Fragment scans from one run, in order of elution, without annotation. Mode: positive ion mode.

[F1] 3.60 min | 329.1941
m/z|intensidad
97.0679|4.6
99.0378|3.6
123.0410|9.3
133.1391|2.9
151.1764|2.6
169.2065|5.8
171.1983|3.3
174.9785|11.4
177.1197|5.7
179.2041|3.5
195.1191|3.2
199.1150|3.1
211.2380|4.1
213.2217|3.1
223.2088|3.8
227.2608|3.0
229.1643|2.6
241.2195|3.2
250.9872|44.7
252.9814|100.0
255.2164|3.8
257.1821|4.2
269.1281|9.6
271.2484|4.7
273.1292|3.3
283.3119|10.1
284.2197|2.7
285.2202|3.1
287.2246|3.5
293.2231|7.3
294.2071|5.2
297.2571|9.6
301.3696|3.7
311.2053|74.2
312.1849|30.0
314.2735|3.9

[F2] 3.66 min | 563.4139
m/z|intensidad
156.1352|3.0
170.1672|38.2
187.1950|79.9
188.1482|100.0
376.3065|48.9
377.3108|33.1
392.2400|1.4
503.4234|1.8
531.4354|18.5
545.3157|4.2
546.3209|7.2

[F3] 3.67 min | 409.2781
m/z|intensidad
109.0706|1.5
137.0815|3.5
155.1383|1.3
174.1748|4.1
179.1628|2.1
227.1935|1.4
237.2763|1.3
243.2257|1.4
255.2989|1.7
271.2216|1.5
291.2703|1.4
292.2154|10.6
293.2121|25.2
307.3139|2.5
308.2575|4.8
309.2811|9.8
321.2549|1.5
327.2255|2.4
333.3344|7.4
335.3717|1.9
336.2039|1.7
337.3754|1.6
349.2819|3.7
350.3257|1.6
351.2734|4.1
361.3765|3.1
362.2975|2.0
363.2964|5.3
364.2968|1.4
373.2834|5.2
374.3712|5.0
375.2801|2.1
377.1830|3.7
391.2562|56.0
392.2818|100.0
393.2095|1.4

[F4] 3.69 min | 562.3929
m/z|intensidad
171.1342|13.4
187.1258|100.0
376.2720|69.4
544.5562|1.0
545.3350|4.2

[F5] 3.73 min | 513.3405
m/z|intensidad
127.0918|1.9
138.0712|100.0
171.1294|29.2
195.1375|1.3
223.1624|1.7
237.1249|1.7
239.2246|1.3
297.2368|1.8
307.2859|1.5
313.1614|1.4
337.3471|1.2
369.1407|1.2
376.2604|3.5
381.2959|2.3
383.2673|1.3
395.3201|1.9
397.2294|1.5
411.2579|2.0
425.2974|2.6
429.3391|3.1
437.1177|1.4
439.2074|3.5
453.3313|7.9
455.3309|1.9
466.3353|1.5
467.4080|1.2
477.1685|1.2
478.3947|1.4
481.3244|3.6
483.2961|2.8
494.7215|1.6
495.3838|16.5
496.3185|9.2
504.7372|1.4
505.4100|2.2
513.3381|16.5

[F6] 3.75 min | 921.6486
m/z|intensidad
120.0501|34.2
171.0117|29.1
192.9384|28.2
238.2966|30.3
420.1107|36.9
433.5217|34.5
434.3072|34.7
434.4420|34.0
439.2400|37.2
566.5578|37.2
785.3983|100.0

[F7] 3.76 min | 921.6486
m/z|intensidad
398.3691|22.9
541.4454|15.8
545.1998|19.6
546.5260|24.3
591.4092|10.4
609.4197|10.3
661.5519|34.8
695.6110|21.4
749.5438|15.0
751.5635|20.3
761.8234|9.8
771.2148|9.5
785.5555|100.0
786.4055|29.8
792.6588|11.3
811.6755|12.4
821.6417|21.5
837.5309|15.6
854.9433|12.2
855.6329|31.5
861.5975|12.4
862.3596|15.8
863.5588|30.2
864.5524|14.2
873.4794|11.1
875.6438|15.1
883.4110|9.7
885.4250|12.7
886.5094|21.7
887.8924|16.4
889.5978|9.5
890.9638|10.5
903.4976|39.3
904.4708|35.9
905.5705|18.5
912.8486|9.6

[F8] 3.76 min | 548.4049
m/z|intensidad
153.1761|1.2
155.2032|1.5
156.0812|3.1
157.1118|1.1
171.1654|100.0
172.1685|77.4
173.1477|65.6
376.2647|17.0
377.2908|26.4
378.2786|1.9
392.3269|2.8
393.2823|4.0
488.3811|1.2
530.4072|2.5
531.3546|16.7

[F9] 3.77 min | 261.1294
m/z|intensidad
123.1350|5.5
137.0880|5.1
139.0453|18.4
149.1959|14.1
163.1902|3.0
175.1582|7.5
177.1262|4.0
179.1190|3.4
185.2112|9.0
187.0876|4.5
189.0969|4.8
191.1714|5.5
197.2245|4.5
201.2133|20.7
203.1557|17.6
205.1535|21.4
215.1519|32.7
217.1974|10.6
219.1488|18.3
225.2274|4.9
226.2254|3.5
229.2278|11.5
231.1458|8.1
233.1644|22.0
242.2259|3.2
243.1708|100.0
244.1470|14.2

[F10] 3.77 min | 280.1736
m/z|intensidad
99.8944|6.0
137.0974|6.0
138.0971|7.2
149.0229|9.2
150.0257|9.7
167.0655|3.8
170.9399|4.4
173.8957|4.1
188.1024|4.5
190.1052|4.7
207.9900|4.1
221.0201|7.7
221.1138|26.4
222.1175|100.0
244.9773|4.0
244.9957|3.6

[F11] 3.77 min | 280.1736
m/z|intensidad
89.0175|33.6
99.1276|1.5
119.0566|2.0
139.1116|1.4
145.0264|100.0
149.0279|15.3
149.9997|10.9
150.9679|22.7
152.1445|1.2
164.1224|3.2
179.1840|3.6
180.1365|2.1
193.2119|3.9
194.1732|1.7
195.1542|1.2
205.1029|28.9
206.0907|75.3
207.1064|25.6
208.1463|2.7
220.1913|8.0
221.1911|7.2
222.1714|17.4
223.1085|27.5
224.1689|6.3
232.1672|3.4
233.2242|3.6
234.2291|3.2
235.0642|1.4
236.2337|2.7
238.2511|2.3
244.1669|3.7
245.2172|4.3
261.1470|2.0
262.2501|39.7
263.1272|76.1
265.2256|2.0

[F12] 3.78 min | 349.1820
m/z|intensidad
179.1550|7.2
193.0471|12.0
221.1903|7.4
223.1155|6.8
233.1052|7.4
235.1725|15.2
247.2381|6.8
249.1473|26.2
251.2300|5.5
261.1594|21.5
263.1543|5.1
267.2029|10.6
275.1894|12.8
289.1756|41.5
291.1879|100.0
303.1595|13.5
313.2614|5.3
317.2336|6.3
331.3140|61.0

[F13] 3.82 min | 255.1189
m/z|intensidad
83.1009|1.1
109.1031|1.1
113.1112|3.2
121.0814|1.1
123.0233|61.5
131.0984|1.2
137.0471|40.4
138.1371|11.5
139.1202|4.0
141.0985|1.5
153.1898|1.1
154.1343|1.1
165.1434|1.7
167.1194|3.0
173.0638|4.4
179.1634|3.1
181.0741|100.0
183.0990|4.2
187.0141|7.8
194.1898|1.2
195.0996|21.5
196.9513|15.1
209.2340|8.2
219.2040|4.6
223.0396|5.7
237.1877|49.5
238.2204|3.5
240.2150|1.1

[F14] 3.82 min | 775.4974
m/z|intensidad
398.2396|59.1
399.2430|100.0
400.2456|57.5

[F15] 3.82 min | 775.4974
m/z|intensidad
398.3735|62.2
399.2747|100.0
400.1995|58.5
400.9484|1.7
611.1325|1.2

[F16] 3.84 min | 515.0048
m/z|intensidad
104.9917|31.9
186.9947|100.0
268.9974|48.2

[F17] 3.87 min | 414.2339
m/z|intensidad
221.0732|14.1
223.1976|18.5
255.1430|14.6
281.3053|25.6
282.1792|21.3
295.1289|18.9
296.2779|17.5
329.0200|19.0
332.1239|35.7
339.3359|15.4
340.3071|13.6
353.2962|28.9
354.1947|27.7
355.1860|13.7
356.2749|51.4
357.1328|30.3
396.3506|54.9
397.2678|100.0

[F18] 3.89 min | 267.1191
m/z|intensidad
119.0689|4.8
121.1261|8.6
123.1031|16.1
124.9959|3.3
127.0100|3.1
129.0478|3.9
137.1453|6.0
140.1452|3.2
147.1124|6.1
151.1297|5.9
153.0434|9.5
163.1139|4.0
165.0054|3.7
167.0634|6.2
169.1250|16.0
179.0692|45.7
181.0999|6.5
185.0692|19.2
189.1203|5.9
191.1682|3.3
193.0704|77.8
195.1196|4.0
197.1972|17.9
203.1416|6.1
207.0877|25.5
208.0630|3.9
209.0293|79.2
211.1249|6.6
221.1981|16.8
223.2205|3.7
225.0640|3.7
231.2476|19.0
235.1626|13.4
239.1745|4.5
249.1890|100.0
250.1823|3.8

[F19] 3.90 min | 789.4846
m/z|intensidad
398.2394|100.0
399.2434|1.4
414.2347|54.9

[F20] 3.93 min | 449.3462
m/z|intensidad
164.9199|4.4
306.8505|17.1
376.2583|100.0
449.3482|31.5

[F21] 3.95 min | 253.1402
m/z|intensidad
103.0987|1.9
111.0796|2.9
113.1193|3.9
121.1256|2.0
123.0475|16.7
125.1248|3.5
133.1069|2.0
137.1274|6.3
140.1552|5.0
151.1489|3.3
153.1422|4.5
155.0836|1.9
165.1754|12.2
167.1938|2.9
169.1568|2.1
175.1667|5.9
177.1629|5.9
179.1399|16.5
180.1790|2.6
181.0654|2.7
183.1589|14.4
191.1577|1.8
193.2366|14.7
194.1322|3.8
195.1825|39.1
197.1777|10.0
206.1024|2.0
207.1962|8.8
209.1949|2.0
211.1583|5.6
217.2316|11.7
221.2000|11.4
222.9952|2.2
225.2767|3.7
235.1553|100.0
236.1698|5.9

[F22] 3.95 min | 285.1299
m/z|intensidad
104.9918|2.1
120.9867|3.4
123.0409|5.5
129.0152|6.8
137.0561|2.1
139.0726|1.2
140.1427|2.0
160.9768|1.2
164.9198|100.0
173.0049|8.0
181.0829|1.9
185.0777|7.2
197.0779|7.4
197.1143|3.7
203.0648|2.9
203.1013|14.0
204.9129|3.0
211.0935|8.0
222.9668|1.3
229.0674|6.1
239.1629|3.3
244.9043|1.8
249.1480|1.1
267.1577|1.9
285.1264|39.0

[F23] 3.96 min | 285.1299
m/z|intensidad
105.0920|4.9
120.9985|6.1
123.0758|17.9
129.0792|3.1
137.0739|13.3
139.0971|8.3
140.1851|7.8
153.0439|6.2
155.1640|8.1
164.9282|7.9
167.1756|9.8
169.0931|4.5
171.1193|4.3
179.1222|3.2
181.0876|9.1
183.1729|4.5
185.0725|37.6
195.2081|3.4
197.1002|42.7
203.0538|74.9
207.1216|3.3
210.1973|4.3
211.0722|31.0
221.2447|5.3
225.1726|17.4
226.9829|25.1
229.0950|100.0
238.2729|4.4
239.1938|31.3
241.1360|9.4
243.2299|3.7
249.1387|6.0
253.1620|24.5
267.1590|59.4
268.1065|10.3
271.2725|4.1

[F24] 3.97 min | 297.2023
m/z|intensidad
102.1241|2.1
123.1037|2.6
125.1171|1.2
137.0518|1.2
138.0932|1.3
139.1098|1.5
165.0830|5.5
179.1215|12.2
181.0601|8.4
183.0464|3.6
193.1777|1.4
195.0705|20.4
196.1158|13.7
209.0338|4.7
215.0855|1.3
221.2136|1.7
223.1438|6.1
227.0945|100.0
233.2486|2.1
237.1276|6.4
239.1487|5.4
241.0686|1.4
251.1953|4.0
253.1357|2.9
261.2615|3.5
265.2531|5.6
279.1907|31.3

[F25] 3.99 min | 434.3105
m/z|intensidad
98.8931|5.6
157.1101|2.6
158.1263|15.4
211.1648|3.3
227.2339|5.1
236.1280|2.9
270.2484|12.0
271.3354|3.6
292.2999|5.6
295.1331|3.1
302.2945|2.9
321.0142|3.8
322.9547|5.9
346.2623|4.2
350.2961|3.8
352.1528|9.1
353.1151|3.0
359.2765|4.1
360.3319|3.1
362.3587|3.5
372.9772|5.4
374.1566|5.3
375.3427|7.2
376.3194|100.0
377.1801|4.0
378.1087|3.0
388.1854|6.2
389.2773|15.2
390.1871|7.2
392.3317|3.0
398.4176|4.0
399.3884|6.1
406.3432|2.7
415.2998|7.2
416.2782|43.7
417.2717|39.1

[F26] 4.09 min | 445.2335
m/z|intensidad
123.0413|8.7
128.9178|4.1
137.0574|10.0
139.0724|7.4
140.0795|6.4
164.9200|6.4
181.0826|28.4
183.0615|13.7
193.1180|5.5
195.0984|46.0
197.0772|6.9
197.1125|5.7
237.1455|11.5
239.1251|15.4
253.1400|43.1
255.1196|19.1
255.1548|10.9
271.8003|3.9
292.0171|4.3
297.1654|5.6
311.1807|13.7
313.1611|34.4
313.1985|18.6
329.1596|7.8
341.0136|9.5
349.1110|4.2
359.0248|6.3
371.2030|32.2
385.2536|18.7
402.1225|4.8
445.2389|100.0

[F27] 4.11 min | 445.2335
m/z|intensidad
123.0301|10.7
137.1399|10.5
139.1019|7.7
171.2161|20.3
179.1104|7.2
181.1281|16.6
183.1315|7.9
195.1563|53.6
197.0869|8.9
237.2378|23.2
238.0852|7.5
239.2134|12.7
253.2029|43.6
255.1893|33.3
295.2315|9.5
297.1965|15.4
307.1656|6.7
311.2523|22.1
313.2382|71.3
327.2556|9.2
329.1625|6.5
341.0997|8.0
353.3069|7.2
357.2934|9.0
367.4471|10.5
371.2789|98.1
376.1917|6.6
385.3341|58.1
387.2726|15.0
410.3481|6.9
413.3093|16.4
427.0860|36.0
428.1718|18.6
429.1225|100.0
436.4187|9.4
437.0719|7.8

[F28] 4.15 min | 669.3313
m/z|intensidad
137.1067|3.3
193.1669|1.2
195.1979|2.6
259.0866|1.1
294.0677|2.7
295.3419|100.0
313.0674|1.3
340.0009|40.0
484.8533|1.8
501.1501|2.0
518.2939|1.1
539.3281|1.2
551.1237|2.2
554.2282|1.1
593.1662|1.7
596.5040|2.0
613.4779|2.3
625.3190|2.5
627.0402|2.3
637.3411|2.8
639.6256|4.8
649.2487|1.2
650.7285|6.5
651.6190|32.8
652.3274|93.4
653.0399|1.0
659.8060|1.2

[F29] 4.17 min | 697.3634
m/z|intensidad
151.1141|1.1
171.0937|1.1
193.1695|1.6
221.1543|1.3
223.2156|1.3
307.3380|1.2
323.3576|100.0
339.9822|29.6
449.2499|2.4
549.2750|2.0
562.0121|1.2
585.0300|1.1
637.0706|1.2
653.1690|2.3
654.7770|2.1
679.1050|10.4
680.2974|91.5

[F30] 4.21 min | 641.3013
m/z|intensidad
249.1457|1.8
340.0784|23.8
377.2988|1.2
478.0400|1.3
478.6530|1.0
494.8595|1.1
521.2542|1.4
522.2287|4.0
523.1736|1.7
529.8666|4.8
531.0240|1.2
543.9547|1.2
549.4054|1.7
552.0443|2.2
556.1240|2.8
558.9865|1.8
565.2022|1.0
584.1618|1.5
598.3524|1.1
606.0703|1.8
607.0111|1.5
622.6354|20.4
624.1675|100.0
624.8487|1.5

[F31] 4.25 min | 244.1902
m/z|intensidad
123.1553|2.8
138.1145|1.8
142.0997|1.1
146.1646|2.5
148.9867|1.0
154.1122|1.6
167.0533|20.1
169.1383|3.9
181.1603|1.7
188.0294|2.3
189.2300|1.9
199.2096|2.1
200.2544|3.4
202.1985|2.6
203.0906|2.9
208.1162|3.3
209.1790|3.1
212.2032|1.4
216.0213|1.3
217.1795|1.3
220.0787|1.1
226.1643|100.0
227.1590|54.2

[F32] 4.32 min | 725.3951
m/z|intensidad
179.1809|1.4
237.2126|2.3
333.4108|21.4
340.0758|15.1
351.3264|63.1
352.0601|2.9
457.0837|1.3
557.1559|1.2
612.4947|1.2
621.2742|1.0
627.1357|5.0
665.9726|2.3
666.6396|1.7
680.5413|3.3
682.2269|2.2
685.6190|1.2
690.6085|1.0
706.0156|1.5
707.1677|6.7
708.3530|100.0
716.7504|1.2

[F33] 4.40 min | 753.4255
m/z|intensidad
340.0387|14.7
361.3965|23.4
366.1088|4.7
376.3415|37.1
377.3108|34.9
378.3266|28.5
379.3992|55.7
380.1051|6.6
389.0430|4.5
433.5043|3.8
453.1883|6.5
531.3583|4.2
546.5200|5.5
581.2488|9.6
599.1249|4.5
604.2604|7.5
611.3045|3.9
628.1610|4.1
635.4828|4.0
649.3096|3.8
662.3335|4.1
666.1508|7.8
676.5364|4.6
679.5335|5.5
692.8146|7.1
693.5206|12.4
695.4686|5.2
700.5812|6.5
708.4918|11.9
709.3264|9.9
718.4490|9.4
721.2294|10.6
723.2261|27.9
735.9316|63.2
736.5587|100.0
737.6119|5.4

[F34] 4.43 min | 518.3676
m/z|intensidad
133.0854|1.2
142.1585|50.4
143.1174|100.0
143.1618|21.4

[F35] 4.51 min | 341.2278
m/z|intensidad
165.1434|1.2
195.1003|39.3
209.0914|1.6
241.1491|1.5
269.8835|1.5
271.1348|100.0
277.1742|9.4
309.2043|4.1
323.2394|2.0

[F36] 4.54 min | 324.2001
m/z|intensidad
123.0163|8.1
152.1909|36.3
154.1596|6.8
169.2032|12.2
173.1820|22.9
183.2171|6.5
193.1943|19.5
209.2330|19.4
211.2019|29.2
221.1018|8.5
222.0967|7.6
237.1976|8.1
239.2040|21.1
240.0815|30.8
249.2269|13.4
250.2309|6.2
251.2431|8.1
252.2705|6.1
253.1445|7.8
254.1360|9.4
255.1786|100.0
264.2277|10.5
265.1743|13.5
266.3120|12.1
267.2084|22.7
277.3492|6.9
278.2420|7.8
279.3150|11.7
288.3168|9.8
289.2038|25.1
292.2917|18.8
293.3344|10.6
306.2026|68.2
307.1841|51.9
309.3150|6.4
316.2144|7.3

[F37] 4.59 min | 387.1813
m/z|intensidad
103.0534|1.1
105.0693|100.0
119.0485|1.6
123.0412|2.2
137.0570|1.5
138.0649|1.3
171.1486|3.0
175.0150|2.2
181.0830|4.8
183.0622|9.4
195.0987|7.5
197.0781|1.6
231.0779|1.1
255.1195|13.0
255.1565|2.1
275.0673|1.3
313.1611|5.7
313.1978|1.4
327.2126|1.0
331.1293|16.5

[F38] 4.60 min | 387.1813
m/z|intensidad
96.9861|3.6
103.1242|1.2
105.0423|100.0
109.0746|2.0
119.0207|6.5
123.0549|3.9
126.9826|16.4
137.0414|6.3
138.0660|1.9
145.0489|5.4
165.1069|1.1
171.1377|15.7
181.0458|8.6
183.0435|11.9
187.1557|1.6
195.1012|16.6
197.0969|4.6
203.1271|1.4
233.0645|5.6
237.1662|1.7
239.1626|1.5
245.0679|3.0
253.1996|3.4
255.1148|37.3
263.1143|13.9
265.0862|9.2
269.2191|2.2
271.1576|1.1
281.0813|43.3
313.1299|20.5
327.3036|8.2
329.2368|2.4
331.1479|65.1
357.1104|3.2
369.2015|8.7
370.3180|1.4

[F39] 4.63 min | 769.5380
m/z|intensidad
392.3180|1.1
394.3632|2.1
664.5291|1.0
711.2507|2.0
718.3743|1.4
739.5959|1.9
751.6769|10.1
752.4667|100.0
753.5789|1.8

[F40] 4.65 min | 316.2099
m/z|intensidad
81.0966|1.3
100.0972|24.2
102.1075|100.0
123.1174|17.0
128.1318|2.6
133.0880|1.1
140.0895|1.4
169.1807|1.1
176.0796|8.3
184.1482|17.9
211.1467|1.5
213.2205|1.2
216.1037|68.6
217.1874|4.7
218.2139|1.7
226.1932|1.7
239.1794|1.0
240.2231|1.0
241.0703|1.7
253.1643|9.3
255.1096|5.8
256.1919|2.5
259.2270|1.1
260.1399|4.7
270.2201|3.0
271.2050|5.6
280.3482|1.0
281.2446|5.5
284.1471|4.5
298.2350|11.5
299.1584|17.5

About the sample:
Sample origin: Homo sapiens
Acquired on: LTQ Orbitrap Velos
Run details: treatment: mock infection; material: primary human microvascular endothelial cells; time: 48 h; method: lipidomics, positive mode, HSS T3 column, LTQ Orbitrap Velos; extract: MPLEx chloroform phase (lipids)
Data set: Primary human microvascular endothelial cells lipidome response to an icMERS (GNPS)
